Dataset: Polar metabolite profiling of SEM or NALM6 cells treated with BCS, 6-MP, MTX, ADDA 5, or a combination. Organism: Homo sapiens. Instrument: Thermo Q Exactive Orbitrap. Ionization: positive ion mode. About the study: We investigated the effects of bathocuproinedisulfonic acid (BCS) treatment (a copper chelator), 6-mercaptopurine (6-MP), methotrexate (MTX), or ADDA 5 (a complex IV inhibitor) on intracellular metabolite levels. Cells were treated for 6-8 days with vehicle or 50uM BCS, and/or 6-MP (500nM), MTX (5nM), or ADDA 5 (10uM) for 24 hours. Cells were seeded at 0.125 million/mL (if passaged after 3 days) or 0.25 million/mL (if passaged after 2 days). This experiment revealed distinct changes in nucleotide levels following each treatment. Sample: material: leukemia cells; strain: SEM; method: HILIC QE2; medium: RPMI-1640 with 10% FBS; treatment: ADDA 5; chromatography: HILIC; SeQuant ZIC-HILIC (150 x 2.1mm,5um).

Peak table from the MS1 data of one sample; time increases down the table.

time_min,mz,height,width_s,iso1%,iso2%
4.06,446.009,3.8e5,39,-,-
4.06,280.136,3.5e5,48,-,-
4.06,252.108,3.3e5,25,-,-
4.06,124.064,3.3e5,22,-,-
4.06,810.598,2.9e5,20,-,-
4.06,816.929,2.6e5,14,-,-
4.06,246.060,2.4e5,41,-,-
4.06,428.950,2.3e5,42,-,-
4.06,150.112,2.0e5,19,-,-
4.06,796.618,1.8e5,10,-,-
4.06,140.034,1.8e5,35,-,-
4.06,315.118,1.7e5,63,-,-
4.06,229.082,1.6e5,59,-,-
4.06,100.059,1.4e5,14,-,-
4.08,335.105,1.6e6,17,-,-
4.08,761.586,6.7e5,14,-,-
4.08,120.068,4.5e5,14,-,-
4.08,449.968,3.7e5,16,-,-
4.08,196.060,3.3e5,39,-,-
4.08,302.106,2.9e5,20,-,-
4.08,187.071,2.1e5,38,-,-
4.08,460.203,1.8e5,43,-,-
4.08,119.060,1.3e5,16,-,-
4.11,115.050,1.7e6,20,-,-
4.11,100.087,8.9e5,20,-,-
4.11,102.074,4.8e5,19,-,-
4.11,105.045,2.2e5,14,-,-
4.11,163.061,1.3e5,30,-,-
4.13,107.060,1.3e6,20,-,-
4.13,99.068,5.0e5,12,-,-
4.13,96.068,4.8e5,20,-,-
4.13,341.097,4.2e5,22,-,-
4.13,377.165,1.3e5,13,-,-
4.15,814.932,1.3e6,22,35,-
4.15,139.050,7.8e5,17,-,-
4.15,130.050,7.6e5,22,-,-
4.15,157.097,6.5e5,27,-,-
4.15,133.076,5.2e5,19,-,-
4.15,215.066,3.4e5,33,-,-
4.15,184.072,3.2e5,28,-,-
4.15,255.097,2.7e5,27,-,-
4.15,746.567,1.9e5,22,-,-
4.15,162.090,1.8e5,48,-,-
4.15,168.089,1.5e5,13,-,-
4.18,151.087,7.9e5,30,-,-
4.18,97.063,6.4e5,20,-,-
4.18,86.084,5.6e5,17,-,-
4.18,257.090,3.2e5,16,-,-
4.18,341.036,1.5e5,29,-,-
4.20,72.068,5.9e5,22,-,-
4.20,124.124,5.6e5,20,-,-
4.20,86.073,2.4e5,16,-,-
4.20,179.081,2.2e5,26,-,-
4.20,213.160,1.9e5,157,-,-
4.20,133.079,1.9e5,106,-,-
4.20,97.040,1.8e5,70,-,-
4.23,668.971,1.5e5,23,-,-
4.23,72.044,1.4e5,61,-,-
4.25,99.068,4.1e5,6,-,-
4.25,285.053,2.5e5,23,-,-
4.25,303.070,2.2e5,27,-,-
4.25,124.103,2.2e5,19,-,-
4.25,137.059,2.2e5,17,-,-
4.25,140.016,1.9e5,7,-,-
4.25,202.071,1.9e5,35,-,-
4.25,210.099,1.8e5,20,-,-
4.25,141.113,1.7e5,26,-,-
4.25,268.092,1.7e5,42,-,-
4.25,207.124,1.7e5,23,-,-
4.25,126.074,1.5e5,54,-,-
4.25,163.050,1.4e5,16,-,-
4.25,127.061,1.3e5,13,-,-
4.28,162.076,4.7e5,46,-,-
4.28,89.996,1.5e5,17,-,-
4.28,150.128,1.3e5,80,-,-
4.32,144.085,5.9e5,19,-,-
4.32,128.070,1.3e5,45,-,-
4.35,217.082,3.0e5,22,-,-
4.35,199.071,2.4e5,38,-,-
4.35,477.016,2.0e5,40,-,-
4.35,102.091,1.6e5,86,-,-
4.37,841.947,5.5e5,35,54,38
4.37,89.996,2.7e5,16,-,-
4.37,112.039,2.7e5,29,-,-
4.37,169.061,1.7e5,42,-,-
4.37,130.159,1.7e5,13,-,-
4.37,218.139,1.3e5,26,-,-
4.40,272.999,2.9e5,41,-,-
4.40,145.097,1.9e5,45,-,-
4.42,73.076,9.9e5,20,-,-
4.42,241.064,6.6e5,10,-,-
4.42,102.066,6.1e5,17,-,-
4.42,225.069,3.7e5,12,-,-
4.42,101.107,2.2e5,22,-,-
4.42,103.050,1.9e5,17,-,-
4.42,218.104,1.6e5,32,-,-
4.42,182.104,1.6e5,14,-,-
4.42,260.076,1.6e5,30,-,-
4.42,236.114,1.4e5,42,-,-
4.42,132.077,1.4e5,16,-,-
4.42,146.092,1.4e5,20,-,-
4.44,124.082,1.6e6,14,-,-
4.44,76.039,1.0e6,6,-,-
4.44,98.047,5.7e5,7,-,-
4.44,156.065,4.7e5,32,-,-
4.44,455.032,2.7e5,51,-,-
4.44,135.080,2.3e5,39,-,-
4.44,86.072,2.1e5,7,-,-
4.44,373.124,1.5e5,42,-,-
4.44,336.023,1.5e5,36,-,-
4.47,126.087,2.0e5,81,-,-
4.47,281.099,1.5e5,16,-,-
4.49,791.966,1.2e6,17,-,-
4.49,793.963,2.8e5,25,-,-
4.49,520.059,2.8e5,17,-,-
4.52,479.032,6.5e5,30,22,-
4.54,204.087,6.4e5,33,-,-
4.54,259.092,4.8e5,23,-,-
4.54,327.118,3.7e5,19,-,-
4.54,89.997,3.5e5,12,-,-
4.54,286.092,2.9e5,32,-,-
4.54,276.071,2.7e5,45,-,-
4.54,127.039,2.1e5,30,-,-
4.54,244.081,2.0e5,23,-,-
4.54,302.106,1.5e5,13,-,-
4.54,163.133,1.3e5,48,-,-
4.56,287.087,7.8e5,26,-,-
4.56,362.080,2.9e5,14,-,-
4.56,453.025,2.7e5,28,-,-
4.56,241.082,2.4e5,36,-,-
4.56,253.104,2.3e5,29,-,-
4.59,86.079,1.6e6,12,-,-
4.59,76.039,1.5e6,10,-,-
4.59,115.050,1.5e6,10,-,-
4.59,82.052,1.5e6,12,-,-
4.59,100.087,8.2e5,10,-,-
4.59,98.047,7.4e5,12,-,-
4.59,99.068,5.4e5,6,-,-
4.59,86.084,4.6e5,15,-,-
4.59,90.055,3.3e5,9,-,-
4.59,245.113,3.1e5,30,-,-
4.59,127.098,2.0e5,75,-,-
4.59,495.027,1.6e5,70,-,-
4.59,98.060,1.4e5,23,-,-
4.59,252.098,1.4e5,33,-,-
4.61,111.066,1.7e6,12,-,-
4.61,99.079,1.5e6,10,-,-
4.61,107.060,1.5e6,12,-,-
4.61,72.068,5.9e5,13,-,-
4.61,241.064,5.8e5,13,-,-
4.61,96.056,5.0e5,13,-,-
4.61,194.140,4.2e5,25,-,-
4.61,379.971,4.1e5,28,-,-
4.61,96.068,4.1e5,12,-,-
4.61,152.016,3.7e5,12,-,-
4.61,319.020,3.3e5,12,-,-
4.61,111.079,3.2e5,10,-,-
4.61,82.048,2.9e5,13,-,-
4.61,493.048,2.3e5,58,-,-
4.61,298.048,2.2e5,32,-,-
4.61,108.068,1.8e5,15,-,-
4.61,207.135,1.6e5,10,-,-
4.61,181.072,1.6e5,33,-,-
4.64,316.041,1.0e6,56,-,-
4.64,225.069,3.8e5,7,-,-
4.64,179.064,2.3e5,58,-,-
4.66,124.051,8.8e5,10,-,-
4.66,86.073,2.2e5,23,-,-
4.66,105.045,2.1e5,9,-,-
4.66,152.034,1.9e5,196,-,-
4.66,238.082,1.4e5,10,-,-
4.69,278.086,5.2e5,16,-,-
4.69,99.068,4.0e5,7,-,-
4.69,137.090,1.5e5,28,-,-
4.71,201.087,1.7e6,39,-,-
4.71,192.087,1.0e6,22,-,-
4.71,97.063,6.7e5,15,-,-
4.71,230.113,4.2e5,16,-,-
4.71,366.242,3.5e5,15,-,-
4.71,89.997,3.3e5,4,-,-
4.71,180.065,3.1e5,23,-,-
4.71,380.964,2.5e5,42,-,-
4.71,353.116,2.5e5,51,-,-
4.71,88.021,2.2e5,84,-,-
4.71,80.049,2.1e5,15,-,-
4.71,163.050,1.3e5,15,-,-
4.73,73.076,9.4e5,6,-,-
4.73,74.096,5.0e5,65,-,-
4.73,181.991,3.5e5,56,-,-
4.73,129.102,2.4e5,19,-,-
4.73,233.114,1.8e5,25,-,-
4.73,224.114,1.7e5,52,-,-
4.73,167.112,1.4e5,79,-,-
4.73,212.103,1.3e5,23,-,-
4.76,208.119,5.4e5,23,-,-
4.76,206.103,4.0e5,23,-,-
4.76,249.145,1.4e5,15,-,-
4.78,135.101,1.0e6,28,-,-
4.78,190.050,1.6e5,154,-,-
4.81,519.046,1.7e5,41,-,-
4.83,231.135,3.8e5,22,-,-
4.83,233.151,2.9e5,19,-,-
4.83,463.037,1.7e5,45,-,-
4.85,206.140,2.8e5,23,-,-
4.85,247.130,1.6e5,25,-,-
4.85,216.124,1.5e5,15,-,-
4.85,327.118,1.4e5,15,-,-
4.90,99.079,1.5e6,17,-,-
4.90,139.074,1.3e6,28,-,-
4.90,99.068,4.8e5,10,-,-
4.90,125.093,2.2e5,16,-,-
4.90,196.043,1.3e5,13,-,-
4.93,791.965,1.0e6,7,42,-
4.93,184.060,2.6e5,26,-,-
4.93,437.021,2.4e5,22,-,-
4.93,401.984,1.5e5,14,-,-
4.95,172.106,9.5e5,22,-,-
4.95,175.110,8.0e5,20,-,-
4.95,362.973,3.0e5,19,-,-
4.95,124.071,2.2e5,36,-,-
4.95,544.033,1.8e5,32,-,-
4.95,124.100,1.7e5,25,-,-
4.95,124.103,1.5e5,7,-,-
4.95,217.082,1.4e5,16,-,-
4.98,231.097,1.2e6,25,12,-
4.98,128.101,1.0e6,16,-,-
4.98,111.081,6.0e5,10,-,-
4.98,118.065,2.8e5,19,-,-
4.98,244.081,2.2e5,22,-,-
4.98,187.180,2.1e5,14,-,-
4.98,761.586,1.9e5,12,-,-
4.98,152.108,1.5e5,13,-,-
4.98,786.598,1.4e5,13,-,-
4.98,146.980,1.4e5,22,-,-
4.98,185.056,1.3e5,29,-,-
5.00,140.016,2.1e5,106,-,-
5.00,395.971,1.8e5,13,-,-
5.00,110.060,1.8e5,16,-,-
5.00,94.065,1.6e5,15,-,-
5.02,73.076,7.3e5,6,-,-
5.02,89.071,3.9e5,9,-,-
5.02,172.072,1.8e5,16,-,-
5.05,113.071,1.2e6,10,-,-
5.05,370.273,1.2e6,6,29,-
5.05,124.051,9.8e5,9,-,-
5.05,309.064,9.4e5,19,-,-
5.05,192.124,9.0e5,10,-,-
5.05,117.066,6.2e5,10,-,-
5.05,127.086,5.0e5,7,-,-
5.05,99.068,4.4e5,12,-,-
5.05,144.077,4.2e5,7,-,-
5.05,102.066,3.7e5,9,-,-
5.05,222.098,2.9e5,6,-,-
5.05,216.087,2.2e5,13,-,-
5.05,207.124,2.1e5,13,-,-
5.05,210.135,2.0e5,10,-,-
5.05,144.113,1.9e5,15,-,-
5.05,179.027,1.8e5,16,-,-
5.05,182.104,1.7e5,35,-,-
5.05,396.979,1.7e5,19,-,-
5.05,150.027,1.7e5,73,-,-
5.05,205.108,1.6e5,15,-,-
5.05,377.984,1.6e5,51,-,-
5.05,97.040,1.5e5,44,-,-
5.05,70.065,1.4e5,23,-,-
5.05,295.049,1.4e5,22,-,-
5.05,82.065,1.4e5,12,-,-
5.05,307.049,1.4e5,15,-,-
5.05,236.114,1.3e5,29,-,-
5.05,380.167,1.3e5,16,-,-
5.07,168.065,1.5e6,15,10,-
5.07,115.050,1.4e6,7,-,-
5.07,157.061,1.4e6,39,-,-
5.07,107.060,1.1e6,13,-,-
5.07,100.087,9.3e5,9,-,-
5.07,99.092,7.7e5,10,-,-
5.07,202.071,7.3e5,26,-,-
5.07,158.092,6.4e5,7,-,-
5.07,138.055,6.4e5,17,-,-
5.07,518.043,6.4e5,19,-,-
5.07,183.076,4.4e5,15,-,-
5.07,86.084,4.3e5,7,-,-
5.07,150.085,3.7e5,19,-,-
5.07,209.055,3.5e5,48,-,-
5.07,243.061,3.2e5,34,-,-
5.07,180.124,3.2e5,16,-,-
5.07,520.059,3.1e5,17,-,-
5.07,150.055,2.9e5,15,-,-
5.07,86.073,2.7e5,12,-,-
5.07,321.064,2.0e5,49,-,-
5.07,105.045,1.7e5,20,-,-
5.07,480.035,1.5e5,19,-,-
5.07,141.113,1.5e5,25,-,-
5.07,71.060,1.5e5,60,-,-
5.07,296.069,1.4e5,41,-,-
5.10,452.021,1.3e6,61,-,-
5.10,287.015,5.8e5,72,-,-
5.10,300.064,2.3e5,16,-,-
5.10,422.011,2.1e5,17,-,-
5.10,297.064,1.8e5,52,-,-
5.10,173.038,1.3e5,12,-,-
5.10,273.119,1.3e5,20,-,-
5.12,169.061,1.5e5,23,-,-
5.12,220.082,1.3e5,30,-,-
5.14,454.017,1.5e5,29,-,-
5.19,120.066,1.3e6,10,-,-
5.19,176.106,1.6e5,73,-,-
5.22,124.103,1.7e5,19,-,-
5.24,88.076,1.1e6,28,-,-
5.24,179.082,6.2e5,12,-,-
5.24,282.054,4.7e5,39,-,-
5.24,424.026,4.4e5,12,-,-
5.24,380.984,2.6e5,38,-,-
5.24,323.080,2.1e5,13,-,-
5.24,317.045,1.7e5,29,-,-
5.24,244.190,1.6e5,48,-,-
5.24,212.037,1.6e5,47,-,-
5.27,126.087,1.7e5,36,-,-
5.29,155.081,8.9e5,15,-,-
5.29,82.048,2.0e5,18,-,-
5.32,241.064,5.0e5,10,-,-
5.32,211.053,3.8e5,18,-,-
5.32,225.069,3.3e5,9,-,-
5.32,226.017,2.2e5,36,-,-
5.32,171.088,1.3e5,48,-,-
5.34,124.082,1.5e6,25,-,-
5.34,791.965,5.5e5,7,-,-
5.34,72.068,5.2e5,15,-,-
5.34,99.068,4.2e5,18,-,-
5.34,96.068,3.6e5,13,-,-
5.34,111.079,3.3e5,29,-,-
5.34,477.017,2.2e5,7,-,-
5.34,267.043,1.9e5,12,-,-
5.34,395.994,1.8e5,49,-,-
5.34,140.077,1.4e5,15,-,-
5.34,94.052,1.3e5,18,-,-
5.36,98.068,2.8e5,33,-,-
5.39,129.066,1.2e6,22,-,-
5.41,86.084,3.4e5,22,-,-
5.41,315.118,1.4e5,26,-,-
5.41,105.045,1.3e5,10,-,-
5.41,82.065,1.3e5,7,-,-
5.44,92.110,1.7e6,13,-,-
5.44,239.066,9.6e5,6,-,-
5.44,370.273,3.7e5,6,-,-
5.46,130.159,3.8e5,19,-,-
5.46,813.973,2.9e5,29,-,-
5.46,124.100,2.3e5,20,-,-
5.46,418.007,1.9e5,17,-,-
5.49,128.118,1.5e6,12,-,-
5.49,119.081,1.3e6,12,-,-
5.49,82.052,9.1e5,17,-,-
5.49,103.087,8.1e5,12,-,-
5.51,481.047,1.6e6,10,25,-
5.51,73.076,7.2e5,9,-,-
5.51,133.105,5.9e5,20,-,-
5.51,104.071,3.9e5,22,-,-
5.51,138.116,2.3e5,15,-,-
5.51,124.072,1.7e5,10,-,-
5.51,124.102,1.5e5,13,-,-
5.53,493.047,1.4e5,20,-,-
5.58,124.051,6.9e5,31,-,-
5.58,294.054,2.8e5,12,-,-
5.58,188.055,2.2e5,22,-,-
5.58,348.994,2.2e5,31,-,-
5.58,382.999,1.5e5,10,-,-
5.58,612.999,1.4e5,26,-,-
5.61,99.079,1.5e6,29,-,-
5.61,418.960,1.3e6,7,-,-
5.61,814.932,1.2e6,7,-,-
5.61,87.055,9.7e5,13,-,-
5.61,115.050,9.6e5,13,-,-
5.61,100.087,9.1e5,9,-,-
5.61,115.087,8.7e5,10,-,-
5.61,367.004,6.2e5,10,-,-
5.61,158.092,5.1e5,13,-,-
5.61,96.056,4.4e5,29,-,-
5.61,99.068,4.1e5,10,-,-
5.61,225.069,3.5e5,13,-,-
5.61,760.583,3.0e5,18,-,-
5.61,266.059,2.8e5,10,-,-
5.61,90.055,2.1e5,22,-,-
5.61,354.987,1.9e5,44,-,-
5.61,141.113,1.7e5,12,-,-
5.61,119.064,1.6e5,16,-,-
5.61,225.033,1.6e5,50,-,-
5.61,171.124,1.6e5,16,-,-
5.61,70.065,1.5e5,23,-,-
5.61,270.054,1.3e5,23,-,-
5.61,528.074,1.3e5,16,-,-
5.63,111.066,1.5e6,10,5,-
5.63,127.061,1.4e6,25,-,-
5.63,112.050,1.1e6,10,-,-
5.63,107.060,8.3e5,9,-,-
5.63,204.123,7.2e5,28,-,-
5.63,227.048,5.9e5,39,-,-
5.63,89.997,4.6e5,9,-,-
5.63,184.006,3.4e5,13,-,-
5.63,211.071,2.4e5,17,-,-
5.63,193.090,2.3e5,19,-,-
